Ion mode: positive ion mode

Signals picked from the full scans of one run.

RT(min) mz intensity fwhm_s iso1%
0.30 383.693 2.9e4 10 -
0.30 396.781 2.7e4 10 -
0.30 361.379 2.6e4 10 -
0.30 396.370 2.0e4 6 -
0.31 363.275 1.1e5 10 -
0.31 369.086 1.1e5 10 -
0.31 381.166 9.6e4 10 -
0.31 381.262 6.6e4 10 -
0.31 395.388 6.5e4 10 -
0.31 387.135 6.5e4 10 -
0.31 397.310 5.7e4 10 -
0.31 351.161 5.4e4 10 -
0.31 366.283 5.4e4 10 -
0.31 363.214 5.0e4 10 -
0.31 379.300 4.8e4 10 -
0.31 365.016 4.5e4 10 -
0.31 353.170 4.1e4 10 -
0.31 365.342 3.9e4 10 -
0.31 387.215 3.4e4 10 -
0.31 394.256 3.0e4 9 -
0.31 390.276 2.8e4 9 -
0.31 395.169 2.8e4 10 -
0.31 374.327 2.6e4 8 -
0.31 376.239 2.3e4 6 -
0.32 398.387 8.4e4 10 -
0.32 390.254 6.2e4 10 -
0.32 378.730 6.1e4 10 -
0.32 354.374 5.7e4 10 -
0.32 389.230 5.0e4 10 -
0.32 390.311 4.8e4 10 -
0.32 359.150 4.7e4 10 -
0.32 377.156 4.7e4 10 -
0.32 388.183 4.5e4 10 -
0.32 395.256 4.1e4 10 -
0.32 372.330 3.8e4 10 -
0.32 358.210 3.7e4 10 -
0.32 380.927 3.7e4 10 -
0.32 350.938 3.3e4 10 -
0.32 389.358 3.1e4 10 -
0.32 368.204 3.1e4 10 -
0.32 350.950 3.1e4 10 -
0.32 390.866 2.9e4 9 -
0.32 360.226 2.8e4 10 -
0.32 375.933 2.8e4 10 -
0.32 357.314 2.5e4 10 -
0.32 393.152 2.4e4 6 -
0.32 388.342 2.2e4 5 -
0.33 370.245 1.1e5 10 -
0.33 366.722 8.8e4 10 -
0.33 362.203 8.6e4 10 -
0.33 382.336 7.0e4 10 -
0.33 362.267 6.2e4 10 -
0.33 381.223 5.9e4 10 -
0.33 362.186 5.6e4 10 -
0.33 394.701 4.8e4 10 -
0.33 359.352 4.7e4 10 -
0.33 364.724 4.6e4 10 -
0.33 371.292 4.0e4 10 -
0.33 393.237 3.4e4 10 -
0.33 366.961 3.3e4 10 -
0.33 372.189 2.8e4 9 -
0.33 384.808 2.7e4 10 -
0.33 387.401 2.2e4 4 -
0.33 390.372 2.2e4 7 -
0.33 389.412 1.9e4 4 -
0.34 376.341 8.4e4 10 -
0.34 379.247 8.0e4 10 -
0.34 359.232 7.6e4 10 -
0.34 356.264 7.5e4 10 -
0.34 359.293 4.9e4 10 -
0.34 351.991 4.3e4 10 -
0.34 354.409 4.1e4 10 -
0.34 398.943 3.7e4 10 -
0.34 383.116 3.7e4 10 -
0.34 397.172 3.4e4 9 -
0.34 378.262 3.3e4 6 -
0.34 359.000 2.9e4 10 -
0.34 351.040 2.7e4 4 -
0.34 382.810 2.5e4 10 -
0.34 359.018 2.3e4 10 -
0.34 386.012 2.3e4 4 -
0.35 372.243 1.1e5 10 -
0.35 390.170 1.0e5 10 -
0.35 382.694 9.8e4 10 -
0.35 357.276 9.3e4 10 -
0.35 351.214 9.0e4 10 -
0.35 393.311 8.9e4 10 -
0.35 351.178 7.4e4 10 -
0.35 387.250 7.4e4 10 -
0.35 354.307 5.9e4 10 -
0.35 371.126 5.8e4 10 -
0.35 387.326 5.6e4 10 -
0.35 393.261 5.5e4 10 -
0.35 373.310 4.2e4 10 -
0.35 364.161 4.2e4 10 -
0.35 379.209 4.1e4 10 -
0.35 382.404 4.1e4 10 -
0.35 366.262 3.6e4 10 -
0.35 353.050 3.5e4 10 -
0.35 356.227 3.2e4 10 -
0.35 374.946 3.1e4 10 -
0.35 386.338 3.1e4 10 -
0.35 380.865 3.0e4 10 -
0.35 366.275 2.9e4 9 -
0.35 380.388 2.4e4 9 -
0.40 403.787 5.7e3 9 -
0.40 436.374 4.4e3 9 -
0.41 407.295 8.8e3 9 -
0.41 444.648 6.6e3 9 -
0.41 409.897 4.1e3 3 -
0.43 416.374 5.5e3 8 -
0.44 431.291 1.1e4 9 -
0.44 435.235 6.6e3 9 -
0.44 408.104 5.8e3 9 -
0.44 432.885 4.9e3 9 125
0.44 420.895 4.4e3 6 -
0.45 405.370 2.1e4 9 -
0.45 405.911 1.1e4 9 -
0.45 432.941 7.5e3 9 -
0.45 423.468 7.1e3 9 -
0.45 424.487 5.4e3 8 -
0.45 442.375 5.2e3 9 -
0.45 443.186 5.1e3 9 -
0.45 402.915 4.7e3 6 -
0.45 412.187 4.5e3 7 -
0.46 415.174 1.6e4 9 -
0.46 400.360 1.6e4 9 -
0.46 405.313 1.5e4 9 -
0.46 404.351 1.3e4 9 -
0.46 433.401 1.1e4 9 -
0.46 422.225 8.9e3 9 -
0.46 419.126 8.5e3 9 -
0.46 428.674 7.3e3 9 -
0.46 413.177 6.8e3 6 -
0.46 416.037 6.7e3 9 -
0.46 409.402 6.0e3 9 -
0.46 415.088 5.8e3 5 -
0.46 422.344 5.5e3 6 -
0.46 440.359 5.4e3 9 -
0.46 442.404 4.9e3 9 -
0.47 403.360 3.3e4 9 -
0.47 427.068 3.2e4 9 -
0.47 406.291 2.8e4 9 -
0.47 429.428 2.1e4 9 -
0.47 401.176 1.8e4 9 38
0.47 411.010 1.5e4 9 -
0.47 436.257 1.3e4 9 -
0.47 434.383 1.1e4 9 -
0.47 445.100 1.1e4 9 -
0.47 401.153 1.1e4 9 -
0.47 412.230 1.1e4 9 -
0.47 441.173 1.0e4 9 -
0.47 404.251 8.8e3 9 -
0.47 408.287 8.6e3 9 -
0.47 414.778 8.2e3 9 -
0.47 434.363 8.1e3 9 -
0.47 428.306 7.4e3 9 -
0.47 410.136 6.8e3 9 -
0.47 418.267 6.7e3 9 -
0.47 443.140 6.7e3 9 -
0.47 438.323 5.7e3 9 -
0.47 415.433 5.7e3 9 -
0.47 420.775 5.7e3 9 -
0.47 423.383 5.5e3 9 -
0.47 422.436 5.1e3 9 -
0.47 411.110 4.9e3 9 -
0.47 418.830 4.8e3 9 -
0.47 420.228 4.6e3 9 -
0.47 403.393 4.4e3 9 -
0.47 428.891 4.0e3 6 -
0.49 426.363 4.8e4 9 -
0.49 410.187 3.8e4 9 -
0.49 408.308 3.8e4 9 41
0.49 401.251 2.8e4 9 21
0.49 417.245 2.6e4 9 -
0.49 403.202 2.5e4 9 -
0.49 427.282 2.1e4 9 -
0.49 441.319 1.6e4 9 -
0.49 426.793 1.5e4 9 -
0.49 441.246 1.4e4 9 -
0.49 426.283 1.3e4 6 -
0.49 431.326 1.3e4 9 -
0.49 437.375 1.3e4 9 -
0.49 408.680 1.3e4 9 -
0.49 421.279 1.3e4 9 -
0.49 406.267 1.2e4 9 -
0.49 445.313 1.2e4 9 -
0.49 424.451 1.1e4 9 -
0.49 442.651 1.0e4 9 -
0.49 423.235 9.7e3 9 -
0.49 440.321 9.5e3 9 -
0.49 411.287 9.5e3 8 -
0.49 428.213 8.1e3 9 -
0.49 407.845 7.8e3 9 -
0.49 427.266 7.0e3 9 -
0.49 401.961 7.0e3 9 -
0.49 400.984 6.9e3 9 -
0.49 425.152 6.9e3 9 -
0.49 420.660 6.8e3 9 -
0.49 431.246 6.4e3 6 -
